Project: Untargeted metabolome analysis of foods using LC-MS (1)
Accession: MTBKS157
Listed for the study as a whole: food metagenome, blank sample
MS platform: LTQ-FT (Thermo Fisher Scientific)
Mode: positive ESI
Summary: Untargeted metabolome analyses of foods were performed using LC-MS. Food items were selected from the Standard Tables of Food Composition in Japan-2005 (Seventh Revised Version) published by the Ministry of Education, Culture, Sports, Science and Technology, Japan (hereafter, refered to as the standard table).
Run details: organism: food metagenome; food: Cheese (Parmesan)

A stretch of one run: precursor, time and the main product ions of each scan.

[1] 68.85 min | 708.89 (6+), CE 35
677.10(44)  692.51(44)  761.61(57)  764.42(55)  781.21(100)  792.66(48)  795.48(95)  798.29(54)  801.93(72)  976.51(81)

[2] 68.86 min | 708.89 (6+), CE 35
772.40(36)  781.37(43)  795.63(100)  801.58(87)  802.41(34)  951.84(45)  977.28(33)  1001.44(32)  1873.53(71)  1994.49(44)

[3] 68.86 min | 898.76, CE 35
804.31(13)  810.73(21)  811.50(14)  831.37(51)  834.54(20)  874.50(100)  878.72(20)  881.68(16)  882.86(13)  884.90(16)

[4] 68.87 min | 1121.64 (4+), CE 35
1248.07(37)  1348.37(22)  1945.50(60)  1946.56(28)  1949.02(25)  1960.58(24)  1972.26(19)  1988.63(31)  1993.97(25)  1998.44(100)

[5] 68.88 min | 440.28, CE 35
184.06(25)  422.31(100)

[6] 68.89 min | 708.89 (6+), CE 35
692.36(53)  764.18(73)  781.34(99)  795.53(100)  798.91(46)  801.71(67)  951.81(46)  976.49(95)  977.16(46)  1001.37(74)

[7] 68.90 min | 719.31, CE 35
405.83(12)  616.15(22)  682.21(12)  686.92(16)  691.82(19)  696.00(21)  696.65(14)  701.66(15)  707.46(100)  709.11(58)

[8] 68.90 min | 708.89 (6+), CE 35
781.33(50)  795.59(90)  798.28(46)  801.90(75)  1001.47(45)  1918.88(100)  1937.11(45)  1967.15(40)  1974.04(96)  1981.40(40)

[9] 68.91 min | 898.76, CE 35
770.22(49)  805.41(37)  810.59(100)  859.84(42)  869.34(98)  870.11(49)  874.93(68)  881.42(72)  882.94(82)  883.94(65)

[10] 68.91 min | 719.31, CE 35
678.44(10)  685.56(12)  694.84(33)  700.78(16)  705.57(14)  707.38(100)  708.41(24)  709.36(87)  710.12(10)

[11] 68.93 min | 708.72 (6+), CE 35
692.47(8)  699.76(9)  761.58(10)  789.46(9)  795.72(21)  798.34(13)  802.21(12)  951.75(12)  976.66(18)  1985.92(100)

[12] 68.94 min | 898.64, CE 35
769.61(24)  810.62(51)  811.54(29)  835.42(45)  846.58(30)  868.85(26)  874.64(100)  881.00(48)  883.12(44)  884.15(26)

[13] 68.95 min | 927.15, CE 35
818.63(69)  880.02(77)  880.76(47)  882.92(60)  883.88(49)  892.26(48)  893.09(50)  908.51(56)  914.08(100)  915.64(53)

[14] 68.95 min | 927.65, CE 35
790.35(14)  810.62(18)  818.87(25)  880.38(100)  881.57(13)  882.91(22)  900.46(16)  903.83(13)  908.64(50)  911.37(19)

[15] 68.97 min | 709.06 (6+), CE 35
692.17(58)  764.28(47)  781.42(78)  795.42(100)  796.10(48)  798.52(72)  801.40(70)  976.54(64)  1942.72(53)  1946.40(52)

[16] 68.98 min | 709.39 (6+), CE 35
692.39(54)  761.76(43)  781.18(70)  781.94(40)  794.64(40)  795.58(72)  798.21(52)  801.82(100)  976.66(73)  1872.47(58)

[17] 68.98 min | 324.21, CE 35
212.06(3)  268.24(100)

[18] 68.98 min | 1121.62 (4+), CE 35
1348.42(8)  1923.16(10)  1948.08(11)  1951.15(17)  1964.75(27)  1977.87(9)  1983.56(30)  1989.66(12)  1991.82(9)  1994.52(100)

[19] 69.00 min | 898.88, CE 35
739.15(52)  742.83(34)  788.86(39)  810.39(82)  811.53(52)  831.11(38)  860.04(42)  869.37(72)  875.02(88)  882.91(100)

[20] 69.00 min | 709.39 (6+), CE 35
692.35(37)  764.53(35)  781.40(67)  795.50(100)  798.58(59)  801.41(39)  802.12(51)  976.51(65)  1886.50(51)  1973.87(30)

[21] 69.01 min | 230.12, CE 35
212.08(100)

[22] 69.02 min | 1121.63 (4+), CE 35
1348.45(25)  1924.60(100)  1939.87(44)  1955.38(34)  1968.00(50)  1974.68(32)  1977.71(27)  1982.62(23)  1992.48(41)  1993.48(80)

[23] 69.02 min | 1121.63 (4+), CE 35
990.18(7)  1861.05(11)  1900.17(28)  1927.39(7)  1979.02(100)  1982.15(7)  1987.59(26)  1988.70(12)  1990.02(36)  1992.44(7)

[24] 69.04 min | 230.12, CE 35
212.12(100)

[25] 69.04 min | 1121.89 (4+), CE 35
990.21(15)  1092.27(16)  1348.32(24)  1860.24(27)  1945.12(19)  1972.81(100)  1978.43(18)  1989.61(39)  1994.41(20)  1998.98(37)

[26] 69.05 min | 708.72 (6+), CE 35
692.41(66)  761.63(70)  764.36(53)  781.48(100)  795.50(90)  796.18(60)  798.48(50)  801.71(87)  976.82(80)  1001.66(45)

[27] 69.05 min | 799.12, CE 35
405.96(63)  713.63(49)  768.81(88)  770.90(42)  776.34(85)  778.97(47)  780.49(42)  781.45(75)  785.73(100)  787.99(38)

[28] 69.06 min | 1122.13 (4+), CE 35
1247.83(53)  1798.83(81)  1861.33(60)  1963.10(92)  1969.67(54)  1982.57(52)  1984.30(60)  1987.92(71)  1992.44(45)  1995.93(100)

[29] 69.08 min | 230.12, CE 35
212.09(100)

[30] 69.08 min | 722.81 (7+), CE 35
689.01(22)  696.79(23)  781.15(24)  798.03(47)  809.69(38)  812.61(100)  1931.51(23)  1977.92(23)  1986.69(37)  1995.70(28)

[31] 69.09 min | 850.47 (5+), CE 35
802.17(16)  827.34(14)  976.19(23)  977.16(17)  1001.65(24)  1922.95(21)  1941.87(24)  1966.20(26)  1985.52(100)  1988.22(29)

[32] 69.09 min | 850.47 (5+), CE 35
882.69(36)  951.87(31)  976.45(67)  1001.33(100)  1955.12(55)  1958.52(31)  1961.88(45)  1967.50(27)  1992.64(27)  1994.73(81)

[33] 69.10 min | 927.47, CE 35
790.26(29)  810.58(23)  818.64(40)  856.70(28)  880.22(100)  881.21(31)  890.53(42)  902.77(24)  908.53(73)  909.55(26)

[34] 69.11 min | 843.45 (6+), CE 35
812.66(43)  832.97(54)  913.75(38)  923.20(70)  929.99(39)  937.11(59)  942.68(67)  949.65(42)  962.55(100)  1998.00(46)

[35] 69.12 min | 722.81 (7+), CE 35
706.62(27)  781.16(45)  798.16(69)  809.66(36)  812.34(100)  812.97(37)  1879.46(30)  1895.55(85)  1946.99(84)  1995.41(85)

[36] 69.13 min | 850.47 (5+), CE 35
827.83(13)  830.41(24)  919.15(16)  940.90(14)  951.73(20)  976.61(46)  1001.36(100)  1002.34(13)  1945.61(16)  1997.38(34)

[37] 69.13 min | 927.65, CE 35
777.54(74)  805.32(46)  818.90(65)  837.46(33)  880.27(54)  880.94(83)  882.60(36)  900.81(41)  908.47(100)  911.33(45)

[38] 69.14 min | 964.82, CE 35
505.42(46)  743.35(35)  776.94(27)  818.79(62)  861.25(42)  898.17(35)  921.75(56)  924.93(100)  932.55(46)  949.94(41)

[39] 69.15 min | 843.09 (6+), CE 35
922.87(61)  930.10(43)  942.25(55)  943.02(52)  962.61(73)  971.36(42)  1895.60(45)  1962.61(54)  1981.27(100)  1996.91(92)

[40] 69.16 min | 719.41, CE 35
405.87(20)  683.65(24)  694.37(13)  696.23(14)  698.80(25)  703.46(17)  705.53(15)  707.29(100)  709.24(66)  709.89(13)

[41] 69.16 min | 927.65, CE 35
720.44(20)  790.48(25)  807.91(18)  818.65(100)  839.93(32)  860.47(30)  880.39(68)  883.81(19)  908.66(66)  909.36(22)

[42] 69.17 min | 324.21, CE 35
268.26(100)

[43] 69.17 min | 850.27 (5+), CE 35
830.80(21)  883.04(16)  919.50(16)  976.69(77)  996.84(27)  1001.44(100)  1002.44(16)  1969.03(27)  1987.84(18)  1989.36(38)

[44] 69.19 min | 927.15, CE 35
778.76(35)  810.64(42)  818.75(100)  871.85(43)  876.46(36)  880.57(71)  887.96(41)  899.86(59)  908.48(44)  911.54(56)

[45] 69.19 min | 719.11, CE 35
631.86(8)  692.60(12)  693.60(13)  706.53(17)  707.48(40)  709.20(100)

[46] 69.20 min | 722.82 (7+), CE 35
781.21(16)  797.94(17)  812.56(34)  942.77(21)  1923.48(14)  1926.00(12)  1964.49(16)  1983.98(33)  1995.02(32)  1996.61(100)

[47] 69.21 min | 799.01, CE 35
715.64(64)  734.47(100)  745.08(77)  764.61(83)  769.48(40)  777.03(42)  778.43(56)  779.12(59)  784.85(55)  786.50(94)

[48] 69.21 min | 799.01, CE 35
766.39(67)  776.64(76)  780.01(88)  781.44(100)  782.17(90)  786.13(76)  787.76(84)

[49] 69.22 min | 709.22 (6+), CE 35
761.82(43)  781.09(29)  795.67(74)  798.37(52)  801.73(48)  976.67(76)  1001.31(35)  1966.43(35)  1970.66(32)  1999.79(100)

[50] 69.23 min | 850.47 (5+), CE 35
977.09(12)  1001.31(15)  1829.75(12)  1910.52(16)  1935.44(12)  1961.54(13)  1986.35(20)  1991.32(13)  1992.81(15)  1995.50(100)

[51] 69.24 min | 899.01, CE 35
643.41(29)  792.70(45)  810.78(72)  811.64(28)  817.52(28)  822.71(26)  856.21(100)  860.77(23)  863.12(26)  883.19(46)

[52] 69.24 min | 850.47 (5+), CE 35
781.50(29)  951.81(47)  976.83(89)  1001.28(82)  1911.39(71)  1949.06(57)  1967.02(100)  1976.00(73)  1989.05(31)  1989.83(40)

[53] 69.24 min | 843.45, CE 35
767.62(40)  772.06(72)  786.35(25)  791.52(31)  800.71(37)  808.62(53)  812.97(95)  822.52(74)  829.94(50)  832.79(100)

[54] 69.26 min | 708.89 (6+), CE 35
692.27(35)  761.71(37)  781.10(34)  781.81(37)  783.65(23)  795.62(38)  801.63(49)  976.42(44)  1001.34(42)  1978.04(100)

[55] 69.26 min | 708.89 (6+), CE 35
761.78(51)  781.55(67)  795.64(100)  801.73(79)  951.88(49)  976.79(70)  1969.05(40)  1971.08(73)  1983.52(50)  1995.02(67)

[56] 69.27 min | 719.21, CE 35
405.87(19)  454.24(12)  652.54(13)  659.00(11)  694.99(9)  705.74(100)  707.01(81)  709.10(31)  709.98(41)  711.00(17)

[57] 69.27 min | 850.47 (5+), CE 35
951.57(20)  952.44(23)  976.61(39)  996.67(13)  1001.48(100)  1950.13(17)  1970.47(43)  1972.92(27)  1977.50(28)  1989.54(16)

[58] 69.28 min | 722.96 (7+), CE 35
688.97(21)  694.20(20)  781.19(42)  797.97(32)  801.88(20)  809.32(32)  812.42(100)  942.98(21)  1943.75(65)  1998.30(30)

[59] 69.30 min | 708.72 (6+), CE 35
761.78(25)  781.20(27)  781.84(29)  795.76(39)  801.76(39)  951.88(27)  976.77(29)  1935.27(29)  1976.78(48)  1981.32(100)

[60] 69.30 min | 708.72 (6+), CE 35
764.43(56)  781.25(98)  786.73(30)  795.66(100)  798.44(25)  801.65(85)  976.27(25)  1912.17(28)  1958.66(25)  1960.08(55)

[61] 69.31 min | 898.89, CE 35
810.51(61)  860.10(27)  864.42(25)  867.72(30)  869.08(33)  874.60(51)  875.65(24)  877.11(29)  881.76(33)  882.91(100)

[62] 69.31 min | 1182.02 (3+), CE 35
1153.11(45)  1222.30(59)  1244.65(33)  1361.90(36)  1364.63(39)  1762.92(53)  1970.38(99)  1971.74(70)  1994.59(100)  1998.09(66)

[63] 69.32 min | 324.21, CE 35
212.08(4)  268.16(100)

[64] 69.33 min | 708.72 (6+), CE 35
692.27(50)  764.33(37)  781.17(43)  795.55(100)  801.58(72)  951.86(30)  976.72(61)  1969.31(62)  1972.98(39)  1986.16(42)

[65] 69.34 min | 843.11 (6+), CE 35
832.87(84)  916.77(41)  922.75(51)  936.99(35)  942.56(67)  957.35(35)  962.44(84)  1972.02(56)  1981.26(100)  1997.50(37)

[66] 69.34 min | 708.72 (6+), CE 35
692.34(31)  781.09(68)  795.58(85)  798.37(38)  801.07(40)  801.85(39)  976.62(71)  1948.39(85)  1968.01(48)  1977.54(100)

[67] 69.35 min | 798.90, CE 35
672.37(66)  676.95(51)  759.36(59)  781.39(100)  785.71(65)

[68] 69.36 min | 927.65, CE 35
807.52(38)  818.74(84)  840.22(39)  879.98(31)  880.68(100)  902.96(34)  908.26(32)  909.06(54)  909.74(40)  915.34(32)

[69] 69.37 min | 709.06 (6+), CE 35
761.57(67)  764.38(27)  781.40(83)  787.00(46)  795.61(100)  802.04(78)  952.05(25)  976.57(56)  1001.51(32)  1983.83(32)

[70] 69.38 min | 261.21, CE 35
173.22(5)  207.46(4)  218.11(4)  222.67(4)  225.02(84)  230.29(6)  233.25(13)  238.87(4)  242.95(100)  243.62(4)

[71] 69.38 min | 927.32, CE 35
674.70(11)  790.73(22)  818.78(29)  880.49(100)  883.69(15)  891.34(10)  892.12(22)  903.02(18)  908.53(27)  909.24(23)

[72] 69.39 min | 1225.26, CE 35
899.07(26)  1078.97(19)  1094.88(45)  1163.31(41)  1184.88(100)  1187.45(39)  1188.92(21)  1191.57(80)  1195.36(19)  1208.20(38)

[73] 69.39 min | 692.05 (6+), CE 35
682.80(26)  733.05(33)  755.99(57)  761.75(21)  778.00(35)  778.61(46)  781.35(32)  781.97(100)  808.08(75)  1934.93(25)

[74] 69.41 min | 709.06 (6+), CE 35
692.38(27)  781.39(34)  795.69(63)  798.42(26)  801.41(40)  802.21(24)  951.77(21)  976.78(39)  1001.37(28)  1907.87(100)

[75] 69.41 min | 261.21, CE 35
136.11(4)  215.09(5)  216.30(4)  225.10(100)  233.21(7)  237.54(3)  241.94(6)  243.04(67)

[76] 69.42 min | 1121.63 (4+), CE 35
1092.32(15)  1348.25(26)  1862.39(18)  1953.06(21)  1955.96(66)  1972.09(100)  1977.61(85)  1983.71(81)  1989.09(17)  1999.61(23)

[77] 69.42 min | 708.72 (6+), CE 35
692.15(32)  781.45(52)  795.60(73)  801.58(87)  976.60(37)  1001.36(38)  1900.78(58)  1959.95(50)  1975.97(100)  1982.98(61)

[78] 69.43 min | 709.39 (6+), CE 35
677.01(45)  692.27(60)  762.05(42)  795.78(80)  802.06(50)  952.33(45)  976.63(59)  1001.04(74)  1966.67(100)  1991.66(52)

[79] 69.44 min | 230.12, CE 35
212.10(100)

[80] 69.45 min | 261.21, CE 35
207.22(5)  225.16(99)  233.41(11)  243.03(100)

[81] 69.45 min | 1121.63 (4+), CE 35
1248.06(82)  1348.35(100)  1914.45(40)  1916.48(39)  1948.76(32)  1960.10(47)  1971.76(67)  1976.47(90)  1983.01(74)  1998.11(63)

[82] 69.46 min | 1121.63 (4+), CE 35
1348.32(51)  1787.38(21)  1865.24(27)  1927.76(45)  1934.91(24)  1962.31(95)  1986.20(100)  1989.56(26)  1993.16(70)  1997.64(36)

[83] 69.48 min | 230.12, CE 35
212.09(100)

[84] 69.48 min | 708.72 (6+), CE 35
692.19(44)  761.89(65)  764.33(56)  781.46(66)  795.62(84)  798.32(67)  801.81(64)  976.98(100)  1001.40(53)  1950.46(43)

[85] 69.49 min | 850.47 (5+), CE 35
941.66(18)  951.62(17)  952.36(26)  976.63(65)  1001.45(100)  1964.26(29)  1965.09(32)  1974.48(18)  1990.64(43)  1993.88(31)

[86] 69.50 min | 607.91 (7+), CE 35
661.03(23)  662.43(21)  665.54(100)  668.66(61)  690.38(84)  761.68(27)  1945.68(21)  1956.76(59)  1965.37(68)  1995.38(31)

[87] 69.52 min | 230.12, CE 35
212.08(100)

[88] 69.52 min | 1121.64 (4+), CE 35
1248.23(27)  1348.43(71)  1868.62(19)  1944.46(72)  1950.03(20)  1967.70(20)  1984.30(34)  1985.89(27)  1988.82(100)  1990.29(63)

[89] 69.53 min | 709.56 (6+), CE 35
692.54(50)  761.41(46)  764.35(41)  781.38(76)  795.69(100)  798.38(53)  802.20(42)  976.51(82)  1001.46(71)  1949.07(44)

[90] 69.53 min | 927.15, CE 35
779.18(34)  790.43(43)  818.82(100)  880.29(95)  884.90(29)  890.85(38)  896.35(34)  908.68(84)  909.50(38)  914.01(54)

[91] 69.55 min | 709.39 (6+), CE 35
692.11(54)  764.40(61)  775.95(60)  781.75(93)  795.73(62)  802.06(100)  976.66(100)  1001.65(68)  1956.99(49)  1961.12(60)

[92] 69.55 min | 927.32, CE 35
790.02(18)  818.50(25)  874.47(21)  880.42(100)  882.58(18)  888.19(27)  902.81(24)  908.55(27)  909.31(17)  914.04(23)

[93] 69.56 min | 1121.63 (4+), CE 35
1894.62(73)  1916.97(27)  1948.09(33)  1952.56(25)  1969.94(32)  1970.85(36)  1984.44(24)  1986.68(47)  1989.62(100)  1991.61(50)

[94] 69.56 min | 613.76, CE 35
316.25(51)  424.05(55)  430.25(45)  491.39(50)  516.54(61)  521.97(95)  567.34(99)  577.16(47)  595.23(100)  601.48(79)

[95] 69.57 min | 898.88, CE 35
809.68(57)  810.68(100)  831.69(37)  835.06(51)  836.98(71)  852.40(51)  864.75(43)  880.24(56)  881.62(51)  883.12(100)

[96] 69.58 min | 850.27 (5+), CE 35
830.81(19)  882.74(21)  951.64(35)  969.43(24)  976.48(96)  977.19(32)  1001.29(100)  1002.07(24)  1908.25(20)  1937.99(36)

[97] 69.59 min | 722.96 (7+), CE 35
696.98(10)  742.59(10)  781.13(10)  798.48(11)  803.56(8)  809.44(9)  812.51(39)  1949.00(20)  1955.92(13)  1978.58(100)

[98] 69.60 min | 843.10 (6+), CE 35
830.11(21)  832.46(14)  922.88(11)  937.28(14)  942.74(26)  962.37(22)  974.63(13)  1919.34(16)  1963.27(14)  1996.11(100)

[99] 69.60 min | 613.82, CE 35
484.61(30)  509.40(42)  511.63(35)  559.58(67)  571.53(36)  591.63(33)  595.33(61)  599.62(70)  603.27(43)  604.70(100)

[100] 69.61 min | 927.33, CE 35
791.00(20)  807.12(24)  818.59(32)  819.30(27)  880.32(100)  881.50(46)  892.24(21)  903.08(26)  907.43(25)  908.56(65)
